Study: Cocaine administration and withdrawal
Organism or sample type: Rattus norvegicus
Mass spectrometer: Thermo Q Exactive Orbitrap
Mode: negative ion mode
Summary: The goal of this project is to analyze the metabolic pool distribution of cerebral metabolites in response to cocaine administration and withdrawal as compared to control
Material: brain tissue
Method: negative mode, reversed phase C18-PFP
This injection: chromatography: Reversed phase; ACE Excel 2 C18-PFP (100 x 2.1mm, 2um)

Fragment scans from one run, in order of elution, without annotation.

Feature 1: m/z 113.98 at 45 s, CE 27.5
113.94	100

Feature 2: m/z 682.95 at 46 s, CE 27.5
221.16	7
280.86	4
323.08	7
340.49	14
341.15	100
503.03	6
520.74	4
592.55	3
622.85	11

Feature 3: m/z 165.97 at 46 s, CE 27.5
80.93	1
101.94	3
106.99	8
123.96	16
165.90	100

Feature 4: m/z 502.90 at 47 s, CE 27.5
160.87	4
178.98	12
221.17	21
262.79	16
280.26	5
280.94	26
340.97	4
424.97	100
442.92	5
467.04	4
484.85	67

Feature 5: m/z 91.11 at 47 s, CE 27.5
59.08	2
71.02	4
88.95	2
91.11	100

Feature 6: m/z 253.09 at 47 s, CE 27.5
87.04	5
88.87	28
91.03	14
100.97	39
112.97	26
118.97	33
125.08	3
130.97	11
143.07	37
149.00	8
150.98	10
160.97	56
178.96	100
233.99	5

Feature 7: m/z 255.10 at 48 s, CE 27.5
88.93	27
89.95	13
90.99	12
92.06	5
96.80	99
100.94	31
102.01	26
112.91	17
113.96	18
118.87	27
119.97	24
121.11	5
131.01	9
132.00	7
142.97	25
143.95	38
144.84	5
150.03	4
150.93	11
151.88	8
153.03	15
160.85	26
161.91	46
162.99	7
175.13	12
178.91	64
179.93	100
181.05	18

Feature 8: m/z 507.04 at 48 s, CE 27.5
253.01	100

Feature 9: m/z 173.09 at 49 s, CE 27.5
131.00	100
154.97	6
173.05	27

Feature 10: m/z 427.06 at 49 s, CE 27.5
130.99	6
173.04	100

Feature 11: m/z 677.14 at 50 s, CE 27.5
221.18	5
280.93	4
323.12	4
341.07	46
424.45	4
425.10	16
485.05	5
503.10	100

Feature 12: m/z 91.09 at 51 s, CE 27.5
58.99	5
70.99	9
89.02	4
90.91	100

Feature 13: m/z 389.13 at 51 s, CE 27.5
164.97	50
285.10	35
328.05	15
372.06	100

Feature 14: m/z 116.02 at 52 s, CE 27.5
116.10	100

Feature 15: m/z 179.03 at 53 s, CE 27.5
135.95	29
136.88	1
143.09	1
151.11	3
161.08	2
178.97	100

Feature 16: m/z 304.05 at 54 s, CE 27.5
148.91	5
177.92	3
221.99	6
224.00	100
225.02	10
260.08	3

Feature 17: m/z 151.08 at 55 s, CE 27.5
108.00	4
150.93	100

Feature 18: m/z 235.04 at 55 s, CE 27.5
80.93	6
106.96	75
123.89	100
124.93	5
126.95	16
153.06	10
171.00	28
172.10	4
190.07	5
207.00	4
220.06	4
235.00	34

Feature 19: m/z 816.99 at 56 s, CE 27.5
340.89	17
424.59	3
502.98	43
545.16	9
587.07	9
604.94	23
664.97	100

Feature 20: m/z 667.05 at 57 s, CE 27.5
221.15	4
323.07	9
324.14	7
340.94	49
341.97	39
343.05	3
424.93	8
425.79	14
502.99	42
503.98	100
504.94	4
545.16	5
546.34	17
587.20	7
588.15	22
605.29	16
605.98	33

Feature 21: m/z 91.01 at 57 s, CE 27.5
58.93	5
70.97	7
88.89	4
91.00	100

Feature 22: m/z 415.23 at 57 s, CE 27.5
130.95	5
143.02	25
160.96	17
178.90	100
180.03	3
185.04	5
217.98	8
221.03	32
235.12	12
253.02	26
262.92	5
280.76	8
323.13	4
340.97	10
354.97	3
397.14	4

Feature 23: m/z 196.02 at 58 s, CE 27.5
72.07	4
134.08	9
135.00	38
152.01	56
178.92	100

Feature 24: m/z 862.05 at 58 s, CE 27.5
323.14	4
340.98	13
425.02	4
502.95	36
545.25	11
587.01	12
604.39	3
605.05	19
664.96	100

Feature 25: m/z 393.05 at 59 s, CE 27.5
196.03	100

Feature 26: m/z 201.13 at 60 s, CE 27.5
155.99	100

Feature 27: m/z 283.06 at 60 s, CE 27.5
150.96	100
152.01	4

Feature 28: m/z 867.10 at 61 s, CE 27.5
323.14	4
341.00	10
502.88	31
545.19	8
587.02	9
604.82	14
664.98	100

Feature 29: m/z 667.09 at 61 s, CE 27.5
221.03	4
323.08	7
324.05	4
340.91	49
341.95	38
383.18	8
384.12	8
424.82	8
425.84	12
442.69	6
443.88	8
485.02	6
486.16	6
503.01	44
503.95	100
505.14	7
546.31	11
587.03	6
588.07	25
605.18	9
606.00	33
647.96	11

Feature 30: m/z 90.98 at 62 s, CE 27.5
59.05	6
70.88	10
88.98	4
90.95	100

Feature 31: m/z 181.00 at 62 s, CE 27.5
122.02	4
137.02	3
138.00	55
139.02	3
180.98	100

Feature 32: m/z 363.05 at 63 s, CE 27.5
181.11	100

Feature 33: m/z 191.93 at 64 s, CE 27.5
148.12	100

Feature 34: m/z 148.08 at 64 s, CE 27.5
118.98	3
120.06	3
148.00	100

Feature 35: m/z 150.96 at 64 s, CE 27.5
50.14	8
100.07	8
151.04	100

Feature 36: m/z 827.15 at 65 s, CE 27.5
323.11	100
443.20	4
502.29	9
503.04	28
545.24	14
587.07	40
604.93	10
664.92	75
707.30	21
749.10	30
767.01	13

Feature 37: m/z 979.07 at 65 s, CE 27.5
323.09	9
502.81	5
586.97	5
604.84	3
665.10	25
707.31	3
749.04	6
766.91	6
827.00	100

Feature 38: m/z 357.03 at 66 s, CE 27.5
277.03	100
278.06	13

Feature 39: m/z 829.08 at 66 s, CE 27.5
323.10	23
324.20	5
340.95	17
342.06	3
424.87	6
502.94	50
503.99	11
545.11	12
546.21	4
587.03	19
588.10	7
604.36	4
605.00	19
605.96	7
664.98	100
666.11	32
707.20	8
708.25	4
749.12	15
750.15	5
766.86	11
767.72	5

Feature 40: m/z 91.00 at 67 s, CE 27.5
59.05	6
70.94	9
88.97	4
90.92	100

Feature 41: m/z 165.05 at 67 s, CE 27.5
136.90	74
137.97	5
164.88	100

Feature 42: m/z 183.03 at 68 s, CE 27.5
165.09	100

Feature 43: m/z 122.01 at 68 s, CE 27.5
78.02	4
121.99	100

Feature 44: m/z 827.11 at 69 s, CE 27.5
341.01	12
383.11	7
443.07	8
485.15	7
502.94	56
545.27	3
586.88	13
604.87	5
665.07	100
707.20	13
749.03	37
767.09	22

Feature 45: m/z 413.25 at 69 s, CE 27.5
115.20	3
142.97	10
161.00	100
278.85	4
294.04	3
323.01	9
340.80	17
353.12	26
369.04	6
374.00	6
382.65	25
383.41	6
395.39	7
410.55	4

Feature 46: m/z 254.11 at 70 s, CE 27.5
110.98	5
120.97	70
121.91	4
130.96	3
140.01	6
179.08	8
179.99	100
181.00	3
191.06	8
191.93	5
209.99	32
211.06	7
235.03	5
235.99	9

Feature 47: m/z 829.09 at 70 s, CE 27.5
323.10	30
324.17	6
341.08	6
442.94	5
502.95	46
503.89	14
545.21	6
586.88	23
588.01	6
604.94	7
605.84	3
665.04	100
666.10	34
707.19	8
708.35	4
749.07	21
750.12	9
766.96	15
768.03	6
809.05	3

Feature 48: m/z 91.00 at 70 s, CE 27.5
58.98	5
71.01	9
88.99	5
90.94	100

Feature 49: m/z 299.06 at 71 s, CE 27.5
166.97	100
167.99	3
237.13	4

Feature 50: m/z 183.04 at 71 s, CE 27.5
164.96	100

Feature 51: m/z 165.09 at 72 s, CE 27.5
121.02	3
136.92	90
138.04	5
149.00	5
164.92	100
